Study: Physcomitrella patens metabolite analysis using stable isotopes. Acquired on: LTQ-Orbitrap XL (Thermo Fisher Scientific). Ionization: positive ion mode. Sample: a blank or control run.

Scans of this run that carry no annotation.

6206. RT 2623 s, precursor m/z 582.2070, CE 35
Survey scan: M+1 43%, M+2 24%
over 25%: 370.9762 | 5 to 25%: 355.1033 / 371.9930 / 518.9653 | up to 5%: 223.0684 / 445.0298 / 518.3196

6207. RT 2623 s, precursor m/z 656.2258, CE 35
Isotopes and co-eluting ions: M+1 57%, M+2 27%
over 25%: 355.1271 / 371.0101 / 445.0043 | 5 to 25%: 207.1536 / 223.1694 / 267.1140 / 281.1088 / 429.0048 / 592.7126 | up to 5%: 297.1500

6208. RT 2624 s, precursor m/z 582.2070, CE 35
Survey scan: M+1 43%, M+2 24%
over 25%: 370.9871 / 371.9271 | 5 to 25%: 355.1555 / 356.0900 / 519.8588 | up to 5%: 223.2180 / 224.0416 / 445.7104 / 519.2009 / 537.1619

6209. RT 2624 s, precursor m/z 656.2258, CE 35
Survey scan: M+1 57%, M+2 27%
over 25%: 355.0359 / 356.0436 / 371.0005 / 371.9717 / 444.9680 / 446.0632 | 5 to 25%: 223.0946 / 224.0899 / 267.0126 / 593.2252

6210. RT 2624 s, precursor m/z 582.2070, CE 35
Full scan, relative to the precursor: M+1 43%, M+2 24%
over 25%: 370.9344 / 371.9125 / 373.0558 | 5 to 25%: 356.2221 / 357.1404 / 520.5090 / 521.1744 | up to 5%: 223.1117 / 281.0660 / 355.0723

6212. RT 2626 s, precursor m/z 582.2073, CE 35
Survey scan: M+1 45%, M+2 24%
over 25%: 370.9876 | 5 to 25%: 355.1293 / 372.0554 / 518.8412 | up to 5%: 223.0958 / 536.2173

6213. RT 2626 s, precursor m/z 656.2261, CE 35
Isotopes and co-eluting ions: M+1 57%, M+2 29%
over 25%: 355.1139 / 370.9634 / 445.0446 | 5 to 25%: 207.1300 / 223.0414 / 267.0576 / 281.0943 / 296.9162 / 428.9703 / 592.3958

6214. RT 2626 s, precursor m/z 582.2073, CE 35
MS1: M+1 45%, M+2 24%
over 25%: 371.1910 / 372.0709 | 5 to 25%: 355.1880 / 356.1616 / 370.4189 / 519.3889 / 520.0677 | up to 5%: 223.0865 / 446.0160 / 537.3656

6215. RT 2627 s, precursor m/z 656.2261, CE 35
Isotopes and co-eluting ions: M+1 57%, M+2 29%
over 25%: 355.1116 / 356.1141 / 370.9197 / 371.9769 / 445.9042 | 5 to 25%: 207.0344 / 223.0533 / 224.1679 / 444.9365 / 593.4520

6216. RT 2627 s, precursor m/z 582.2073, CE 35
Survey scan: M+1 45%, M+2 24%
over 25%: 370.9679 / 371.9594 / 373.0621 / 520.8812 | 5 to 25%: 355.1712 / 356.1545 / 357.2014 / 520.1911 | up to 5%: 207.0858 / 446.7669

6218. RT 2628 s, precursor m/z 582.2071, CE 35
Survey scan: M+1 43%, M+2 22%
over 25%: 370.9817 | 5 to 25%: 355.0967 / 371.9630 / 518.8110 | up to 5%: 207.1327 / 223.0147

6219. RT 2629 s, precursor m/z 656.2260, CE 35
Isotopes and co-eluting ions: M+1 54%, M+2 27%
over 25%: 355.1887 / 371.0617 / 444.9832 | 5 to 25%: 207.0138 / 223.1489 / 267.1935 / 429.1230 / 592.7440 | up to 5%: 191.1046 / 297.0689

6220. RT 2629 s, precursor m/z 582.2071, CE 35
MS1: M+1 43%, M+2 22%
over 25%: 371.0007 / 371.9605 | 5 to 25%: 355.0172 / 356.1230 / 519.8412 | up to 5%: 223.1024 / 224.0331 / 445.9092 / 518.9360 / 537.3169

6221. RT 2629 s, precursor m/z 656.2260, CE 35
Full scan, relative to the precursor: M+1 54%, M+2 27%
over 25%: 223.0322 / 355.0797 / 356.1338 / 371.0032 / 371.9641 / 445.1210 / 445.9216 | 5 to 25%: 207.0926 / 224.0725 / 593.8156

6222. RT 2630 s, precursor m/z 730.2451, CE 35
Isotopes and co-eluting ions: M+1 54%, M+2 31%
over 25%: 267.0468 / 355.1452 / 371.0629 / 429.0980 / 445.0142 | 5 to 25%: 281.1391 / 296.8550 / 341.0373 / 444.2938 / 666.3618

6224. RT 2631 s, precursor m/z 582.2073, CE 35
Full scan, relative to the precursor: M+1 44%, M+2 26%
over 25%: 370.9816 | 5 to 25%: 355.1414 / 371.9537 / 518.9402 | up to 5%: 207.1261 / 223.1382 / 445.0015 / 518.2696

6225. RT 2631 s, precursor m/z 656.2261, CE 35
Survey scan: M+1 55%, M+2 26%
over 25%: 355.0515 / 370.9143 / 444.9266 | 5 to 25%: 207.0683 / 223.1214 / 267.1112 / 281.2021 / 296.9804 / 428.9625 / 592.6461

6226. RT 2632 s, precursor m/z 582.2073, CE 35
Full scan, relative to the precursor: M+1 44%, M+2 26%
over 25%: 370.9435 / 372.0003 | 5 to 25%: 355.0443 / 356.1218 / 519.8163 | up to 5%: 223.1062 / 224.0241 / 282.1418 / 446.1505 / 503.8655

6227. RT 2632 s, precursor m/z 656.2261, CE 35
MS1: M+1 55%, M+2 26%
over 25%: 223.1215 / 355.0868 / 356.1741 / 370.9919 / 372.0779 / 444.8823 / 446.1166 | 5 to 25%: 207.1427 / 593.0408 / 593.8589

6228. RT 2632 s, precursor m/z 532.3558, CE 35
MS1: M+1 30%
over 25%: 431.1813 / 487.2072 | 5 to 25%: 375.3034 | up to 5%: 335.4175

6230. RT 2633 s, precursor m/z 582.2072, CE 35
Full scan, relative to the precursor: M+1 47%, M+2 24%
over 25%: 370.9197 | 5 to 25%: 355.0900 / 371.9229 / 518.9150 | up to 5%: 223.0474 / 518.2681

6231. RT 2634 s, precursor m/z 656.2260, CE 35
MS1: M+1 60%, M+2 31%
over 25%: 223.0775 / 355.1802 / 370.9514 / 445.0491 | 5 to 25%: 207.0525 / 267.0371 / 429.0721 / 444.3920 / 592.3934 / 593.0338

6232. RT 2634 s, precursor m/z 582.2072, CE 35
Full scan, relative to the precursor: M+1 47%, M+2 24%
over 25%: 371.1385 / 372.0025 | 5 to 25%: 355.0709 / 356.1514 / 519.9211 | up to 5%: 223.1368 / 298.0049 / 445.9918 / 518.8559 / 537.0206

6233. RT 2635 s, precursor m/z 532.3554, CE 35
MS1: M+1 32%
over 25%: 431.1778 / 487.1376 | 5 to 25%: 375.2340

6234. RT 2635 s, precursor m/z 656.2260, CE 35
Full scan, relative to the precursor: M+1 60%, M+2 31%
over 25%: 223.0789 / 355.1488 / 356.1524 / 370.9851 / 371.9603 / 444.9801 / 446.1132 / 593.4904 | 5 to 25%: 207.1174 / 430.0515

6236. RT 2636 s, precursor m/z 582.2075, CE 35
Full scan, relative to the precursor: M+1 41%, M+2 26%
over 25%: 370.9950 | 5 to 25%: 355.1019 / 372.0306 / 518.9593 | up to 5%: 223.0825

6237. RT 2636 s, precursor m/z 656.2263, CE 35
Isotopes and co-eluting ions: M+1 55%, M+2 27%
over 25%: 223.1078 / 355.1431 / 371.0120 / 445.0374 | 5 to 25%: 207.1837 / 267.1136 / 281.1432 / 429.0916 / 444.3867 / 592.7791

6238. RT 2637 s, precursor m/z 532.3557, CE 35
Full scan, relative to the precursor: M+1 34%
over 25%: 431.2469 / 487.1232 | 5 to 25%: 375.2730

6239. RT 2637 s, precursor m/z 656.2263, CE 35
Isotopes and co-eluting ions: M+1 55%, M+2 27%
over 25%: 355.1526 / 356.1641 / 370.9434 / 372.0568 / 445.9025 | 5 to 25%: 223.1150 / 224.1145 / 444.9239 / 593.0934 / 593.7087

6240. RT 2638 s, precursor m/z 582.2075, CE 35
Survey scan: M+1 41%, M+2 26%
over 25%: 371.1636 / 372.0831 | 5 to 25%: 355.1698 / 356.1562 / 519.9322 | up to 5%: 297.9925 / 519.0635 / 537.3246

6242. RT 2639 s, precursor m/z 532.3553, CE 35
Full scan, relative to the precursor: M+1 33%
over 25%: 431.1652 / 487.1714 / 488.1931 | 5 to 25%: 375.1547 / 432.2004 | up to 5%: 225.2849 / 376.2618

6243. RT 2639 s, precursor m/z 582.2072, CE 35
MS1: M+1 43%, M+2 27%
over 25%: 370.9425 | 5 to 25%: 355.0992 / 518.8506 | up to 5%: 223.1929 / 281.0341 / 444.9334

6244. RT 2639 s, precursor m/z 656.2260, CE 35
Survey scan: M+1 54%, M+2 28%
over 25%: 355.1207 / 370.9531 / 445.0766 | 5 to 25%: 207.1631 / 223.1212 / 267.0900 / 281.1198 / 296.9760 / 429.0920 / 592.6537

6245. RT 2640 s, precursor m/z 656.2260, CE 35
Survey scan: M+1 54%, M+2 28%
over 25%: 355.0726 / 356.1345 / 371.0195 / 371.9572 / 445.9384 | 5 to 25%: 207.0904 / 223.0959 / 430.2074 / 444.9863 / 593.7615

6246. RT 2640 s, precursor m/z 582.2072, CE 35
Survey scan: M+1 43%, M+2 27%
over 25%: 370.9926 / 372.0081 | 5 to 25%: 355.0762 / 356.1780 / 519.1253 / 519.9855 | up to 5%: 223.0270 / 224.1190 / 370.3545 / 537.1742

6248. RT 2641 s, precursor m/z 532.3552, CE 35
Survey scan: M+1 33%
over 25%: 431.1949 / 487.2195 / 488.1562 | 5 to 25%: 375.2246 / 432.2290

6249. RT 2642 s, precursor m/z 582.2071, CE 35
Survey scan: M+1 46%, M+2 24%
over 25%: 371.1304 | 5 to 25%: 223.1706 / 355.0768 / 518.8001 | up to 5%: 207.0520 / 281.0948

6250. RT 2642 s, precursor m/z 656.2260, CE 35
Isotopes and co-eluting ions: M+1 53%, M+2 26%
over 25%: 223.0044 / 355.1688 / 371.0591 / 444.9090 | 5 to 25%: 207.1379 / 267.0255 / 281.1918 / 297.0172 / 429.1287 / 592.7147

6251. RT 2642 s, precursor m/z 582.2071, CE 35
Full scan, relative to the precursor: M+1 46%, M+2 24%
over 25%: 370.9541 / 371.9703 | 5 to 25%: 355.1550 / 356.0292 / 519.8444 | up to 5%: 223.1092 / 224.1364 / 446.0399 / 519.2322 / 537.1186

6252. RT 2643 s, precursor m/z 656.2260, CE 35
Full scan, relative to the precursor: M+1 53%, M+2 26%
over 25%: 222.9939 / 355.1401 / 356.2048 / 371.0765 / 372.0441 / 444.9390 / 446.0812 / 593.5305 | 5 to 25%: 207.0808 / 224.2027

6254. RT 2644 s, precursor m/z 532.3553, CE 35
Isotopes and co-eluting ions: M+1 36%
over 25%: 431.1535 / 487.1565 / 488.2637 | 5 to 25%: 375.2608 / 432.1666

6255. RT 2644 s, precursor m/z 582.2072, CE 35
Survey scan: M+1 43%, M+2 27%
over 25%: 370.9545 | 5 to 25%: 355.1437 / 518.9094 | up to 5%: 207.2146 / 223.1559

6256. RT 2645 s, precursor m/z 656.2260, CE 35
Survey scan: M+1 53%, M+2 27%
over 25%: 223.0882 / 355.1624 / 371.0551 / 444.9224 | 5 to 25%: 207.0621 / 267.1293 / 281.1172 / 297.0569 / 429.0905 / 592.9170

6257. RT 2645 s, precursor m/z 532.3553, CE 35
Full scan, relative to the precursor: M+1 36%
over 25%: 432.2227 / 487.5031 / 488.2714 | 5 to 25%: 431.1639 | up to 5%: 225.2470 / 375.1277 / 376.2975

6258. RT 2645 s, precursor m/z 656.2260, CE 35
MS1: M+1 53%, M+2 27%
over 25%: 355.0436 / 356.1553 / 370.9351 / 372.0468 / 445.9362 | 5 to 25%: 207.1415 / 223.0797 / 224.1150 / 444.8697 / 593.6838

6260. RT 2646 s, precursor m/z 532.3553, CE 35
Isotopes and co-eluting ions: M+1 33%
over 25%: 431.1486 / 487.1345 | 5 to 25%: 375.1576 / 432.1199 / 488.2254

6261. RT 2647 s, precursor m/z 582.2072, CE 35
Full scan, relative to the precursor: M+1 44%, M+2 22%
over 25%: 371.0131 | 5 to 25%: 355.1651 / 518.8422 | up to 5%: 223.1572 / 281.2343 / 296.9573 / 444.9914 / 518.2274

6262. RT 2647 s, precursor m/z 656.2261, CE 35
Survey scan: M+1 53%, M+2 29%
over 25%: 223.0428 / 355.1770 / 370.9419 / 444.9221 | 5 to 25%: 207.0676 / 267.0883 / 281.1117 / 428.9873 / 592.1749 / 592.8192

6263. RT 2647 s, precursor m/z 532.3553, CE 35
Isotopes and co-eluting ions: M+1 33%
over 25%: 432.2064 / 488.2066 | 5 to 25%: 376.3588 / 431.3758 / 487.3794 | up to 5%: 375.1835

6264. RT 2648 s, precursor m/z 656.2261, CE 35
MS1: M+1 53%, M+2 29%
over 25%: 355.1187 / 356.1660 / 371.0195 / 371.9395 / 444.9694 / 446.0638 / 593.7027 | 5 to 25%: 207.1585 / 223.0341 / 224.0057

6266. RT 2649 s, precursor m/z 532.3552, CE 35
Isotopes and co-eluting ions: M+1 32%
over 25%: 431.1885 / 487.1776 / 488.2397 | 5 to 25%: 375.2493 / 432.1839

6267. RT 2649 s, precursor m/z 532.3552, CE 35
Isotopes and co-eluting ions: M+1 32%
over 25%: 432.1638 / 488.1689 | 5 to 25%: 431.3729 / 487.3547 | up to 5%: 375.2186 / 376.1368

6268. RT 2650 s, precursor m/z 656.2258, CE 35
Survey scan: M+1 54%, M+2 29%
over 25%: 223.0656 / 355.0793 / 371.0474 / 444.9918 | 5 to 25%: 207.1310 / 267.0839 / 281.1679 / 296.9608 / 429.0125 / 592.7566

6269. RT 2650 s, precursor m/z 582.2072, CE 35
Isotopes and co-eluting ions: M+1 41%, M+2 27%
over 25%: 370.9863 | 5 to 25%: 223.1225 / 355.0487 / 518.7914 | up to 5%: 207.0849 / 281.2006 / 536.1494

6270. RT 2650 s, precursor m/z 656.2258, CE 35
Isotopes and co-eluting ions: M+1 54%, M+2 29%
over 25%: 355.0613 / 356.2338 / 370.9483 / 371.9993 / 445.9780 | 5 to 25%: 206.9733 / 223.1396 / 267.0454 / 445.0760 / 593.7811

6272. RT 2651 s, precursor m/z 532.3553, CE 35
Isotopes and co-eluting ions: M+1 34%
over 25%: 431.1381 / 487.1797 | 5 to 25%: 375.2319 / 432.2585 / 488.2526

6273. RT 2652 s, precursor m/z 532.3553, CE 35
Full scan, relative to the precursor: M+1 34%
over 25%: 432.3010 / 488.2253 | 5 to 25%: 376.3189 / 431.3245 | up to 5%: 375.3299

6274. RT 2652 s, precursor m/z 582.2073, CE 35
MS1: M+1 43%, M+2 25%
over 25%: 370.9494 | 5 to 25%: 355.2001 / 518.8498 | up to 5%: 207.1352 / 223.0816 / 281.1046 / 444.9705

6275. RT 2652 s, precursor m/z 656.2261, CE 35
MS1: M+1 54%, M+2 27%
over 25%: 355.1065 / 370.9378 / 445.0011 | 5 to 25%: 207.0935 / 223.1780 / 267.0924 / 428.9628 / 592.6155 | up to 5%: 281.1772 / 297.0571

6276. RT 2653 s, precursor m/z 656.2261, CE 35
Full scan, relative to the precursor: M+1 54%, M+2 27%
over 25%: 223.1049 / 355.0683 / 356.1844 / 371.0610 / 372.1058 / 444.9302 / 445.9677 | 5 to 25%: 207.1900 / 267.0905 / 593.6177

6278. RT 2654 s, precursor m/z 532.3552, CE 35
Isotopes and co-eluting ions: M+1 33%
over 25%: 431.1561 / 487.1739 / 488.2651 | 5 to 25%: 375.1448 / 432.2693

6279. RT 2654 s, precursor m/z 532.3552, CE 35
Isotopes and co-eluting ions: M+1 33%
over 25%: 432.2328 / 488.1877 | 5 to 25%: 431.4428 / 487.3983 | up to 5%: 375.4099 / 376.2733

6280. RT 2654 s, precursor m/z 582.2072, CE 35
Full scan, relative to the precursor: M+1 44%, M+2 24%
over 25%: 370.9557 | 5 to 25%: 355.0992 / 518.9035 | up to 5%: 207.1153 / 223.1312 / 281.0896 / 444.9923

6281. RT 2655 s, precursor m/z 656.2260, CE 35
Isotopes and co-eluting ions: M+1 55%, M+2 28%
over 25%: 355.1590 / 370.9572 / 444.9196 | 5 to 25%: 207.1225 / 223.1232 / 267.1431 / 281.1330 / 297.0639 / 429.1183 / 592.6099

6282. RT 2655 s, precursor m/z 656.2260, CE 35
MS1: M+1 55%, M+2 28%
over 25%: 355.1581 / 356.1158 / 370.9987 / 371.9452 / 446.0499 | 5 to 25%: 207.1742 / 223.0976 / 267.0822 / 445.2294 / 593.7273

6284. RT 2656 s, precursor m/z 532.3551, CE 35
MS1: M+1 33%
over 25%: 431.1548 / 487.2021 | 5 to 25%: 375.2301 / 432.1310 / 488.1833

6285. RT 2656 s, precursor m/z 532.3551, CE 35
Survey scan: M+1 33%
over 25%: 432.2014 / 487.4930 / 488.1937 | 5 to 25%: 431.2097 | up to 5%: 375.2628 / 376.3066

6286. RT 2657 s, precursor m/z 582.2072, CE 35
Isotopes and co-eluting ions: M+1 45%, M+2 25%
over 25%: 371.0079 | 5 to 25%: 355.0685 / 518.9862 | up to 5%: 207.0974 / 223.1337 / 281.1089 / 445.0013 / 502.9153 / 518.3754

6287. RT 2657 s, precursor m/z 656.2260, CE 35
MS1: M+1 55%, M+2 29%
over 25%: 355.0669 / 370.9839 / 444.9040 | 5 to 25%: 207.1368 / 223.0945 / 267.0619 / 281.0720 / 429.0907 / 591.9702 / 592.6660

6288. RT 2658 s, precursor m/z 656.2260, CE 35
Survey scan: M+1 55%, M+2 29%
over 25%: 355.0317 / 356.1733 / 370.9508 / 371.9743 / 445.9459 / 593.4642 | 5 to 25%: 207.0433 / 223.1020 / 268.1826 / 445.1856

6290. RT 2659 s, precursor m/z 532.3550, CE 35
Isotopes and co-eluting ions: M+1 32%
over 25%: 431.1332 / 487.1846 / 488.1982 | 5 to 25%: 375.1759 / 432.1826

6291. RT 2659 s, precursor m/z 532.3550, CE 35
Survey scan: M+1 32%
over 25%: 432.2372 / 487.4992 / 488.1782 | 5 to 25%: 431.2862 | up to 5%: 375.3215 / 376.2838

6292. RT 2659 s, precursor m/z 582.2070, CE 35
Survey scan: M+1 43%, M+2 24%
over 25%: 370.9539 | 5 to 25%: 355.1723 / 518.8522 | up to 5%: 207.0056 / 223.1291

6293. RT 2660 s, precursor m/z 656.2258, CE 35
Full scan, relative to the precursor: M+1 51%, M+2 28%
over 25%: 223.1087 / 355.1021 / 370.9907 / 444.9534 | 5 to 25%: 207.1510 / 267.1121 / 281.1157 / 297.0348 / 429.0779 / 592.7379

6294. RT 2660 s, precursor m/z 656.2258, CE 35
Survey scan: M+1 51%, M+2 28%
over 25%: 223.0688 / 355.1376 / 356.0897 / 370.9514 / 371.9745 / 444.9507 / 445.9926 | 5 to 25%: 207.1951 / 593.1118 / 593.8021

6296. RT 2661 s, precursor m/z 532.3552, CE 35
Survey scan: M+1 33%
over 25%: 431.1823 / 487.1899 | 5 to 25%: 375.2669 / 432.1735 / 488.2155

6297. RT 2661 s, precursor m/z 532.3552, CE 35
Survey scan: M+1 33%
over 25%: 432.1548 / 488.1889 | 5 to 25%: 431.1703 / 487.3275 | up to 5%: 375.2579 / 376.2741

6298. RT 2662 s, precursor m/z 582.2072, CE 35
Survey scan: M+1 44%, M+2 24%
over 25%: 370.9573 | 5 to 25%: 355.1477 / 518.8246 | up to 5%: 223.1560 / 281.1542

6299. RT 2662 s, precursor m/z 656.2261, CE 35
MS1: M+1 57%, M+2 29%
over 25%: 223.0941 / 355.1533 / 370.9780 / 445.1719 | 5 to 25%: 207.0639 / 267.1264 / 281.1446 / 296.9854 / 429.0037 / 592.7707

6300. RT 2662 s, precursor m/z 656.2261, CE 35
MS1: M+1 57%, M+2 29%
over 25%: 355.0848 / 356.1401 / 370.9730 / 371.9906 / 444.8787 / 446.0136 | 5 to 25%: 223.0721 / 224.1962 / 430.0836 / 593.7927

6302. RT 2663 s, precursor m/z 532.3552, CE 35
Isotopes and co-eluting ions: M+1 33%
over 25%: 431.1746 / 487.2042 / 488.2433 | 5 to 25%: 375.2244 / 432.1979

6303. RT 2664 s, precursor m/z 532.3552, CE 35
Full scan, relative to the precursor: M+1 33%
over 25%: 432.2087 / 488.0080 | 5 to 25%: 431.3760 | up to 5%: 375.3905 / 376.3178

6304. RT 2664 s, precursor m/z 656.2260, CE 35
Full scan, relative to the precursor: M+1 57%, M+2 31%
over 25%: 223.1405 / 355.0789 / 371.1111 / 445.0394 | 5 to 25%: 207.1243 / 267.0762 / 281.1493 / 296.9870 / 429.1306 / 592.4128

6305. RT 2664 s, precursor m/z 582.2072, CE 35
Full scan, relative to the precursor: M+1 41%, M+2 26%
over 25%: 370.9459 | 5 to 25%: 355.0456 / 518.9466 | up to 5%: 207.0369 / 223.1263 / 281.1867 / 445.0202 / 536.1125

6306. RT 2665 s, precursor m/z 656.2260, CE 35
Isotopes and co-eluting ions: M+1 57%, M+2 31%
over 25%: 223.0853 / 355.0831 / 356.1727 / 371.0153 / 371.9963 / 444.9109 / 445.9915 | 5 to 25%: 207.1117 / 224.0887 / 267.0948

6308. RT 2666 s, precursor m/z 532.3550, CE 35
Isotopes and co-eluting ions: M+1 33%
over 25%: 431.2052 / 487.2078 | 5 to 25%: 432.1441 / 488.2338 | up to 5%: 375.2525

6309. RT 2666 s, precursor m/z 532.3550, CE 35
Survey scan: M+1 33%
over 25%: 432.1905 / 488.1904 | 5 to 25%: 376.2241 / 431.1907 / 487.3337 | up to 5%: 375.2303

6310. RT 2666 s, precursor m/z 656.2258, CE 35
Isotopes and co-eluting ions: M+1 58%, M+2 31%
over 25%: 355.1199 / 370.9756 / 445.0372 | 5 to 25%: 207.1797 / 223.0635 / 267.0162 / 281.2081 / 297.0033 / 428.9907 / 592.8150

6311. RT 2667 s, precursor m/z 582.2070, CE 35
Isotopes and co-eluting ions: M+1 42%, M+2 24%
over 25%: 370.9523 | 5 to 25%: 355.1274 / 518.7752 | up to 5%: 207.1093 / 223.1046 / 445.0510

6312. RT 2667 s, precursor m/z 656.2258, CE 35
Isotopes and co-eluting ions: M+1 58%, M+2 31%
over 25%: 355.0875 / 356.0739 / 370.9287 / 371.9947 / 444.9940 / 445.9645 | 5 to 25%: 207.0545 / 223.1012 / 224.1334 / 593.4832

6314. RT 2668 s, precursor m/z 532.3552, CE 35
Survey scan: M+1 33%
over 25%: 431.2167 / 487.1885 | 5 to 25%: 375.2446 / 432.1469 / 488.2455

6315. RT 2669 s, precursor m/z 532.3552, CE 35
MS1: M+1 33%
over 25%: 432.2453 / 488.1900 | 5 to 25%: 431.1703 / 487.3316 | up to 5%: 376.2377

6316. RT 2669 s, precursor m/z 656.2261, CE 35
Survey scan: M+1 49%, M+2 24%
over 25%: 355.0961 / 371.0106 / 444.9079 | 5 to 25%: 207.1422 / 223.0217 / 267.1295 / 429.1028 / 592.5945 | up to 5%: 281.1187 / 296.8066

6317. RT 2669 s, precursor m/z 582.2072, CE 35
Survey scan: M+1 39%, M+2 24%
over 25%: 370.9792 | 5 to 25%: 355.0590 / 518.7199 | up to 5%: 223.0798 / 281.0944 / 297.1462 / 444.9886

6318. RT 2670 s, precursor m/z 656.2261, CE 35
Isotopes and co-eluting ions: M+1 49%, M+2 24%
over 25%: 355.0413 / 356.1547 / 370.9744 / 371.9581 / 444.9242 / 445.9843 / 593.6575 | 5 to 25%: 207.0029 / 223.1754 / 224.2560

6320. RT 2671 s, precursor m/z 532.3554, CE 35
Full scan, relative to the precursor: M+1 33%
over 25%: 431.1817 / 487.1910 | 5 to 25%: 375.2023 / 432.3051 / 488.1786

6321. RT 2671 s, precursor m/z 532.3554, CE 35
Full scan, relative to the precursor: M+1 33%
over 25%: 432.1749 / 488.1445 | 5 to 25%: 376.2766 / 431.3846 / 487.4339 | up to 5%: 375.1996

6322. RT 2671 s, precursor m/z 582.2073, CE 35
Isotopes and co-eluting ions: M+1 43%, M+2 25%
over 25%: 370.9240 | 5 to 25%: 355.1596 / 518.9023 | up to 5%: 223.1381 / 281.1656 / 444.9963

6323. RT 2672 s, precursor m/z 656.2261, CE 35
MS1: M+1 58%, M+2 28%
over 25%: 355.0594 / 370.9493 / 444.9761 | 5 to 25%: 207.1423 / 223.1109 / 267.0952 / 281.1592 / 428.9739 / 592.7069 | up to 5%: 296.9791

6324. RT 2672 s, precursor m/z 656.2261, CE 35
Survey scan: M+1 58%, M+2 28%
over 25%: 223.1122 / 355.1556 / 356.1136 / 370.9688 / 372.0490 / 446.0859 / 593.4801 | 5 to 25%: 207.1056 / 430.0000 / 445.0669
